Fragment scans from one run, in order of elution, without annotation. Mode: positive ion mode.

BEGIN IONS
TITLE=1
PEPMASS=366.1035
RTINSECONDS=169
153.0209 25
177.0087 7
177.0547 21
207.0678 14
219.0184 15
237.0310 8
301.0668 7
303.0869 52
304.0904 8
325.0773 56
334.0820 65
343.0880 100
344.0913 6
359.0459 7
END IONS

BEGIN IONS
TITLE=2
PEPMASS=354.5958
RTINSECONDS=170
85.0219 17
126.9683 14
153.0186 25
170.9953 12
177.0572 35
203.0204 11
220.0468 11
237.0319 12
243.0410 11
261.0525 14
303.0838 42
325.0769 44
334.0844 47
343.0880 100
END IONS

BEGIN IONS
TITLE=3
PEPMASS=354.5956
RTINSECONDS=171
99.0378 13
153.0201 28
174.0825 13
229.0886 15
237.0306 22
275.0513 15
292.1166 14
301.0807 22
303.0893 48
304.0855 16
325.0733 34
326.0936 22
334.0822 100
343.0842 81
END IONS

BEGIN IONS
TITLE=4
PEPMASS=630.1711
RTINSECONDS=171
129.0550 11
153.0191 12
177.0542 10
207.0643 11
301.0701 26
303.0863 100
304.0899 20
331.0990 12
449.1437 9
450.1473 9
465.1405 16
476.1187 10
611.1967 18
630.1691 53
END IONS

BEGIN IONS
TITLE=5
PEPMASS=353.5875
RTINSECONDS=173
127.0416 9
152.1125 10
177.0489 10
203.0233 11
216.1584 9
230.0995 9
237.0255 13
242.0253 8
277.0503 9
286.0473 35
301.0713 100
302.0750 9
325.0829 13
333.0729 41
END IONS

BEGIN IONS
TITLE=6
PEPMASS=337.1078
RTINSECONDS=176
140.0000 7
146.0699 7
193.0353 7
195.0452 6
206.0447 7
207.0719 12
219.0247 7
273.1178 6
306.1098 8
316.0605 6
317.0589 6
318.0765 7
320.9008 8
337.1074 100
END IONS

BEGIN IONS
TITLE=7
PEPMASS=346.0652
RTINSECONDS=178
149.0643 31
166.0627 30
175.0545 24
205.1262 52
218.9843 24
223.1315 52
251.1105 34
272.0288 28
301.0515 32
324.0750 49
332.0649 31
344.1908 26
344.2473 46
346.0661 100
END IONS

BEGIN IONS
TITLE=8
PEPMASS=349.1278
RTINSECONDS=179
98.9732 4
138.0870 4
159.1153 4
177.0580 6
245.1120 24
251.0658 5
297.0993 10
309.1343 5
327.0609 7
332.0480 5
341.0433 5
347.0786 5
347.2063 5
349.1255 100
END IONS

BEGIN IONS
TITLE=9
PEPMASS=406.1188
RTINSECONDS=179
233.0785 3
239.0377 3
253.1126 5
261.0839 7
269.1094 3
271.1226 3
273.1070 2
279.0919 17
297.1008 100
298.1026 5
315.1133 12
316.1248 3
383.1021 18
393.1212 2
END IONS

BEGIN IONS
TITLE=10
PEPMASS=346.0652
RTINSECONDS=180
81.0327 30
149.0599 41
177.0090 54
203.0113 28
205.1142 25
237.0308 27
239.0272 31
245.1158 43
251.1259 32
261.0140 30
297.0971 28
324.0689 33
344.2464 47
346.0649 100
END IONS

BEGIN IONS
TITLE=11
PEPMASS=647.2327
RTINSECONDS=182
175.0388 6
207.0652 19
208.0654 6
262.1209 4
329.0884 8
391.1033 4
409.0422 5
409.1104 32
585.2320 5
601.3117 4
645.1462 52
645.2333 5
645.3114 21
647.2325 100
END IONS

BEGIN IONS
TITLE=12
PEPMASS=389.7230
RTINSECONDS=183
83.0501 15
137.0990 18
177.0580 27
231.8348 24
232.1077 22
251.0953 18
301.0731 16
349.1392 18
354.2091 18
366.1017 19
370.0980 18
372.1366 18
375.7162 20
389.7265 100
END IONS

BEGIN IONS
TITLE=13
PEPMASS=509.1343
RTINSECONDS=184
85.0282 11
147.0445 21
175.0401 21
191.0831 14
207.0665 67
251.0696 16
281.0761 31
299.0936 10
377.0529 14
395.0650 22
473.2184 10
494.1813 46
495.1698 11
509.1332 100
END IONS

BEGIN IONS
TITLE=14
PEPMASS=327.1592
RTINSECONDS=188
131.0567 7
163.0772 13
187.0626 8
207.0636 7
212.0817 7
239.0684 35
240.0738 9
242.0509 11
259.1044 10
271.0985 9
285.1049 10
297.1111 26
322.1187 7
327.1620 100
END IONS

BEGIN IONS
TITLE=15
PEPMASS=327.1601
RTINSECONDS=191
177.0586 12
178.0632 7
183.0793 14
211.0776 14
216.0249 7
239.0717 15
241.0510 9
259.1015 11
271.0968 18
285.1105 10
294.1702 8
297.1111 16
325.1065 9
327.1635 100
END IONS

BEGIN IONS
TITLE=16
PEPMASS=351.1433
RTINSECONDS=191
121.0665 16
136.9951 17
194.0185 15
207.0667 41
213.1255 17
229.0949 24
247.1297 61
282.1001 21
318.0621 17
320.0579 22
334.0582 18
349.0634 32
349.1393 99
351.1411 100
END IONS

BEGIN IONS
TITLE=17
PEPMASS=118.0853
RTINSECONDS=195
116.9678 6
118.0352 7
118.0890 100
118.1260 12
END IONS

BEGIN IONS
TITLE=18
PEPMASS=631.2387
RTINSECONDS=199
149.0570 6
175.0411 8
207.0661 30
208.0683 6
229.0803 7
245.1107 9
369.1231 17
391.1004 6
409.1114 66
410.1179 17
628.7323 7
629.1503 6
629.2167 61
631.2388 100
END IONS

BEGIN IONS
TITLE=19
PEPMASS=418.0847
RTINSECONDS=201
167.0726 14
169.1270 12
219.0169 30
258.1177 17
347.0748 100
348.0781 15
352.0018 17
365.1740 14
366.1285 33
367.0696 65
368.1013 14
376.0698 22
387.0845 34
418.0841 43
END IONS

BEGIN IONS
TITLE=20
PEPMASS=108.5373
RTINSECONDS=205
90.5193 11
96.0136 17
96.0594 8
96.1386 6
96.1701 4
98.5123 100
99.0134 9
100.5105 10
END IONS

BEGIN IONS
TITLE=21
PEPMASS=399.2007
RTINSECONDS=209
201.0603 12
237.1473 50
262.0808 12
280.1557 12
293.0638 13
323.1726 13
331.0518 14
346.1009 12
349.0485 12
358.1066 19
372.1019 14
386.1154 25
386.3692 13
399.2001 100
END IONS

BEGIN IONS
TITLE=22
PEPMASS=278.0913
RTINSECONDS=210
106.0725 18
121.0667 19
143.0053 27
161.0129 34
185.0164 26
189.1306 19
203.0186 29
213.0749 19
217.0636 20
226.0690 40
235.0731 100
263.0445 51
269.0708 19
278.0954 47
END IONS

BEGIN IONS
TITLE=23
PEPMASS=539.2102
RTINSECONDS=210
167.0343 9
271.1250 5
281.0794 12
282.0816 5
395.4832 5
435.1613 12
442.4572 5
453.1728 87
454.1779 26
498.4933 8
507.5001 9
519.0014 6
536.2073 7
539.2090 100
END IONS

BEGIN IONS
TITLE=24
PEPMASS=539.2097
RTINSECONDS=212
95.0118 20
177.0595 17
345.2146 16
435.1622 21
449.1872 19
451.4948 18
453.1709 49
454.1816 17
489.1644 27
498.4964 48
507.4965 20
519.0120 22
536.2417 18
539.2089 100
END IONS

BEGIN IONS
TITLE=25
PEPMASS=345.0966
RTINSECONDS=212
121.0131 5
175.0403 9
207.0711 7
263.0092 7
274.0999 6
282.9244 6
284.0747 8
287.0557 16
297.0465 7
312.0608 27
315.0502 7
316.0531 7
330.0703 16
345.1003 100
END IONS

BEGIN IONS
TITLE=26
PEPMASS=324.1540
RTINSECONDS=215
171.0042 34
177.0102 35
191.0237 41
219.0012 36
243.1318 45
244.9934 47
271.0942 76
281.0784 63
282.0798 46
291.1451 45
300.1341 65
300.9220 35
306.1365 44
315.1466 100
END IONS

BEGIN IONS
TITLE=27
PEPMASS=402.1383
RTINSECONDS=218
85.0309 23
125.0621 22
163.1162 22
203.0232 24
205.0695 33
226.0597 31
235.0741 40
269.0858 100
278.0919 75
298.0894 44
320.0969 21
350.1118 62
353.1582 21
360.0423 21
END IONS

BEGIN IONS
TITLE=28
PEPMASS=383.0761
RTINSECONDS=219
105.0335 100
221.0697 8
245.0536 7
252.0824 7
266.0720 8
268.0508 7
279.0368 9
318.9277 7
324.1391 7
339.0543 9
353.1993 8
361.1771 8
381.1323 9
381.2173 11
END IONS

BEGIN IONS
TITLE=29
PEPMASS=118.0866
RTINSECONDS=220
118.0547 12
118.0870 100
118.1234 14
END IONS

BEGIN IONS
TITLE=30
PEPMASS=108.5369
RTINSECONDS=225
96.0102 12
97.5146 33
98.5133 100
100.3049 4
END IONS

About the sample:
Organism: Citrus sinensis
Acquired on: maXis 4G
Preparation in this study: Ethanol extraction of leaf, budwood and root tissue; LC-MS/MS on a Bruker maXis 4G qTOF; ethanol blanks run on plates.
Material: Leaf
Disease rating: 3
Extract: ethanol
Genotype: rootstock Swingle
Setting: orchard grove
Strain: Hamlin scion
Dataset: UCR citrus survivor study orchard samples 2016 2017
